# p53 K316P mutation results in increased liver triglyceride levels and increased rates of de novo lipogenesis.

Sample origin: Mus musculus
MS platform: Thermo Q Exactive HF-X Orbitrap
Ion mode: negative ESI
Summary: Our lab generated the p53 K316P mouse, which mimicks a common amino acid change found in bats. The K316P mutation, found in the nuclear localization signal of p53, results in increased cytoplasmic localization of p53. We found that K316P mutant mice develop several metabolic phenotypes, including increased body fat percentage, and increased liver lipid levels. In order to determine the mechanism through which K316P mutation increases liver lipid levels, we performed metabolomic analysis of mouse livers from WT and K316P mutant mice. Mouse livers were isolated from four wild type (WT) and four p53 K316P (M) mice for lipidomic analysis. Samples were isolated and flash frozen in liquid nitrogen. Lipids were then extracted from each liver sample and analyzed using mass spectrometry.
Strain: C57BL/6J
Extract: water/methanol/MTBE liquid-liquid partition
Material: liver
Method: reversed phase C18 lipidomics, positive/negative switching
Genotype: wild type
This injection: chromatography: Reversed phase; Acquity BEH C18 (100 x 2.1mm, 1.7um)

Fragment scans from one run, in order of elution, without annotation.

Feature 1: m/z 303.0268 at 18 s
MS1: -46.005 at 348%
50-100%: [214.9735, 257.0215]
20-50%: [60.9436, 282.9813]
5-20%: [59.0676, 93.0055, 116.8471, 133.1040, 140.1850]

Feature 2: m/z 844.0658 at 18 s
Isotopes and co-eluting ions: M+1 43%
50-100%: [60.9875, 302.1870]
20-50%: [253.0441, 374.3218, 387.7290, 420.1468]

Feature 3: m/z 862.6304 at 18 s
50-100%: [60.9868, 302.1896]
20-50%: [78.0470, 107.8922, 213.0142, 287.8158, 295.8299, 537.7523]

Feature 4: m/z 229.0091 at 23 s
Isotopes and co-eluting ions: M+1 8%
50-100%: [229.0091]

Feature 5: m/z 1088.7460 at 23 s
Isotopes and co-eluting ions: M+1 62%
50-100%: [197.1296, 302.1874]
20-50%: [143.1173, 179.0304, 186.1240, 705.1431]

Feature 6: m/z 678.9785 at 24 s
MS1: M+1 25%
50-100%: [166.9919]
20-50%: [56.0610, 56.9562, 60.9910, 214.2256, 269.1861]
5-20%: [58.9352]

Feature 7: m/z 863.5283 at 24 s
50-100%: [213.0131, 302.1964]
20-50%: [494.3055, 499.0796, 762.5086, 768.0822]

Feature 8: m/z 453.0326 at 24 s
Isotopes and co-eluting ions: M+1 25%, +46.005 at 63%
50-100%: [213.0139, 453.0350]
20-50%: [143.0106]
5-20%: [98.8721, 302.1956, 312.7382]

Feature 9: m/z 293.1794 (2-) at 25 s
50-100%: [96.9590, 293.1794]
5-20%: [217.9230]
0-5%: [60.6696, 193.1591, 229.0284]

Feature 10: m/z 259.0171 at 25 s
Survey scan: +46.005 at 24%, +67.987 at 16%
50-100%: [259.0174]
20-50%: [213.0139]
5-20%: [143.0109, 239.0121]
0-5%: [106.0626, 146.9370, 163.0169, 192.9877, 217.9249, 231.0256]

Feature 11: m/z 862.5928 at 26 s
50-100%: [217.0587]
20-50%: [95.9435, 135.9568, 212.0872, 213.0137, 250.8189, 306.9081, 356.2689, 428.8321]

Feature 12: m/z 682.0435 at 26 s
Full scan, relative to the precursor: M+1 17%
50-100%: [60.9865, 453.0317]
20-50%: [388.3544, 476.9072]

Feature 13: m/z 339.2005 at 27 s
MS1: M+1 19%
50-100%: [339.2007]
5-20%: [146.9385, 183.0122]
0-5%: [318.9856]

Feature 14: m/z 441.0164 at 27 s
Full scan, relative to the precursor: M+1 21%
50-100%: [441.0164]
5-20%: [124.9303, 128.9967]

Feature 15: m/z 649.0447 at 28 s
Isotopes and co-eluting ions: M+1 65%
50-100%: [215.1064, 649.0465]
20-50%: [60.9055, 215.1311, 435.0238]
5-20%: [80.9230, 131.8226, 252.1573, 285.8684, 485.2852]

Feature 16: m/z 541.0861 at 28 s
50-100%: [213.0143, 215.1005, 497.0962]
20-50%: [60.9024]
5-20%: [64.8910, 183.7773, 276.2607, 287.7623, 379.1656, 388.2814]

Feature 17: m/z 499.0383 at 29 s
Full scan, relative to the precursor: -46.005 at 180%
50-100%: [453.0319]
20-50%: [173.9863, 217.1681, 250.9484, 404.2715, 465.5180]
5-20%: [137.9885]

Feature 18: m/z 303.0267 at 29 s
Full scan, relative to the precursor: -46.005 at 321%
50-100%: [257.0207]
20-50%: [217.1575]
5-20%: [63.9747, 195.2157, 282.9774]

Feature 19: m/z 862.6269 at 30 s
50-100%: [60.9841, 60.9872, 141.9089, 213.0161, 252.0621, 514.6557, 829.2629]

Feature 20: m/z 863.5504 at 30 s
50-100%: [60.9864, 213.0144]
20-50%: [132.9619, 212.9906, 302.1846, 314.1884, 328.1697, 479.2096, 633.6815, 679.1979]

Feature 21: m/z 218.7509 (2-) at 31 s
50-100%: [214.9692]
20-50%: [60.9448, 170.9875, 198.9821]
5-20%: [52.4030, 55.3401, 84.1202, 113.7163, 162.9046, 199.0007]

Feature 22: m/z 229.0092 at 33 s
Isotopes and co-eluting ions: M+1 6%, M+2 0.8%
50-100%: [229.0091]

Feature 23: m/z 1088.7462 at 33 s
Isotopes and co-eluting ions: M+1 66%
50-100%: [143.1186, 155.0817, 197.1300, 702.8240]
20-50%: [388.2226, 714.2989]

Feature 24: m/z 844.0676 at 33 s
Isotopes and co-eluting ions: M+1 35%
50-100%: [60.9869]
20-50%: [77.9221, 89.0247, 115.9179, 181.0498, 195.9503, 201.9456, 245.0103, 342.9174, 387.9026]

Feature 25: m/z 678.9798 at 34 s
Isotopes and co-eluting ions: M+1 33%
50-100%: [166.9915]
20-50%: [60.9907, 60.9939, 206.7611, 302.2381, 314.9848]
5-20%: [72.9200, 76.8793, 154.0844]

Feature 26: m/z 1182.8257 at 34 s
50-100%: [302.2373]
20-50%: [83.0438, 119.9774, 124.8309, 205.2451, 303.8601, 585.5944, 668.5529, 706.4740, 909.9850]

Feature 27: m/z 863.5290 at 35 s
50-100%: [213.0143]
20-50%: [309.7684, 435.0238]

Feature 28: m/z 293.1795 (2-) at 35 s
50-100%: [96.9591, 293.1797]
5-20%: [215.6227, 229.0280]
0-5%: [60.8260, 92.9945, 215.5963, 252.9906, 302.1938]

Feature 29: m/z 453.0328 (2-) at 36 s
50-100%: [453.0356]
20-50%: [143.0112, 213.0149, 217.4478]
5-20%: [60.6918, 68.3173, 106.6115, 120.5243, 207.9341, 279.3033]

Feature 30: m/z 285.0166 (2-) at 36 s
50-100%: [257.0222]
20-50%: [264.9907]
5-20%: [59.2823, 66.1121, 96.3724, 149.6516, 217.4326, 217.4573, 244.9846, 294.6338]

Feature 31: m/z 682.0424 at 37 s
50-100%: [217.0447, 217.0697, 453.0323, 682.0333]
20-50%: [52.0554, 55.9672, 58.0282, 81.0201, 330.7080, 525.5651]

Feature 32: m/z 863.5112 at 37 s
50-100%: [60.9871, 213.0139]
20-50%: [92.0862, 114.8919, 181.1030, 260.8500, 269.0410, 486.5796, 497.5876]

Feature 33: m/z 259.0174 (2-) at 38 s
50-100%: [259.0176]
20-50%: [213.0144]
5-20%: [143.0111, 239.0125]
0-5%: [112.9846, 163.0168, 192.9878, 211.0155, 214.0178, 217.9878]

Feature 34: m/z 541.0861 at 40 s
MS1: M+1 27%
50-100%: [213.0142, 497.0959]
5-20%: [69.0941, 182.0799, 246.7324]

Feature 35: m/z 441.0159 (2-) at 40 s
50-100%: [441.0155]
20-50%: [215.6901]
5-20%: [53.5454, 60.8129, 60.8163, 68.1652, 92.7660, 100.6985, 227.6900, 328.5742]

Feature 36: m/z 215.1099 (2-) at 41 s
50-100%: [122.8930, 125.8719, 186.8977]
20-50%: [157.8624, 166.9924, 194.9892, 217.3315, 217.3552]
5-20%: [65.3869, 120.4634]

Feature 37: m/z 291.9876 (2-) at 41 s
50-100%: [228.0254, 291.9871]
5-20%: [60.7041, 217.1575, 217.1828, 228.0014]
0-5%: [55.1128, 63.4757, 77.9644]

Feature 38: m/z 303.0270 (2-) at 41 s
50-100%: [216.6848, 257.0212]
5-20%: [60.7331, 60.8695, 80.0776, 153.5983, 153.9967, 216.9880, 235.4846, 258.8227]

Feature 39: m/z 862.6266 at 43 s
50-100%: [60.9864, 213.0141, 250.7767, 703.5507]
20-50%: [203.2053]

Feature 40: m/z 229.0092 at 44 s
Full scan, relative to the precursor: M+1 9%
50-100%: [229.0092]

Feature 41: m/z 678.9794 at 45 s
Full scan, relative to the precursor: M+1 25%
50-100%: [166.9917]
20-50%: [60.9919, 257.9888, 302.1867]
5-20%: [245.7907, 372.3794, 629.7493]

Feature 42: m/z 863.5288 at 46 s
50-100%: [213.0141]
20-50%: [101.8958, 363.1791, 535.3725]

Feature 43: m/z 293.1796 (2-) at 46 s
50-100%: [96.9590, 293.1794]
5-20%: [215.6065]
0-5%: [60.8260, 193.1587, 229.0308, 252.9883]

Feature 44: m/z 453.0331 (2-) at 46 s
50-100%: [453.0342]
20-50%: [143.0103, 213.0147]
5-20%: [55.9054, 60.9902, 70.7951, 198.8043, 208.5601, 237.3202, 243.0526]

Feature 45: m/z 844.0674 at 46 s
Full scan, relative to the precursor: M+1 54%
50-100%: [60.9870, 302.1903]
20-50%: [149.6638, 194.7535, 298.5113, 359.5577]

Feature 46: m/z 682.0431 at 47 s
50-100%: [60.9882, 143.0103, 213.0150, 453.0355, 682.0383]
20-50%: [60.9913, 170.0890, 246.0792, 313.1081, 636.7681]

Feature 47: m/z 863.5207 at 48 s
50-100%: [60.9893, 213.0137, 302.1924, 442.8404, 763.3755]
20-50%: [65.9191, 227.8011, 592.0754]

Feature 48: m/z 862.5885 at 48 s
50-100%: [213.0147]
20-50%: [77.9063, 88.0388, 173.1363, 371.9948, 603.4207]

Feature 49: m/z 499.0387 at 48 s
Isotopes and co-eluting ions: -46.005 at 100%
50-100%: [215.3053, 453.0327]
20-50%: [60.8642]
5-20%: [60.8672, 69.3623, 78.6214, 147.6207, 395.4431, 424.7687]

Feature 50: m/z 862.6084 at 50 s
50-100%: [60.9876, 213.0139, 229.0465]
20-50%: [310.1725, 459.2756, 591.6714]

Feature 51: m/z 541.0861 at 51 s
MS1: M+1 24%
50-100%: [213.0139, 497.0964]
5-20%: [58.9439, 88.1188]

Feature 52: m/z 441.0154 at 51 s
50-100%: [441.0172]
5-20%: [96.9594, 126.1170, 218.9449, 218.9652, 255.1149, 261.7742, 269.3291, 280.1982, 309.7717]

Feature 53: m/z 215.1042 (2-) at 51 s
50-100%: [122.8936, 125.8724, 186.8971]
20-50%: [157.8614, 166.9919, 194.9870, 218.9475]
5-20%: [60.6377, 133.6481, 168.8862]

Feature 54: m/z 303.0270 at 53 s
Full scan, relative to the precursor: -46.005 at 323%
50-100%: [257.0219]
20-50%: [217.1686]
5-20%: [258.8257, 282.9820]

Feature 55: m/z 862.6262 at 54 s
50-100%: [90.9315, 253.8977, 563.0800, 825.0872]

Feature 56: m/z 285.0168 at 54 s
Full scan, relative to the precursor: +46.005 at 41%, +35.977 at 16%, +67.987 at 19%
50-100%: [257.0214]
5-20%: [214.9148, 216.9901, 244.9839, 264.9896, 267.1994]

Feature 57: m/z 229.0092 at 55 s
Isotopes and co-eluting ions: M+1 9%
50-100%: [229.0091]

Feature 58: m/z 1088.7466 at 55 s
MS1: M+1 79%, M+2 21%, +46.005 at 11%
50-100%: [197.1294]
20-50%: [95.9839, 101.0710, 191.0224, 226.1198, 256.2030, 552.8060, 893.6006]

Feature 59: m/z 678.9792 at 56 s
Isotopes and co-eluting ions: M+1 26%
50-100%: [166.9917]
20-50%: [60.9925, 76.8915, 172.8290, 268.9634]
5-20%: [346.6991]

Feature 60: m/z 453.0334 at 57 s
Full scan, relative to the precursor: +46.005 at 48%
50-100%: [453.0337]
20-50%: [143.0103, 213.0135]
5-20%: [58.0614, 194.0374, 271.1753, 272.8753, 313.7501, 323.0549]
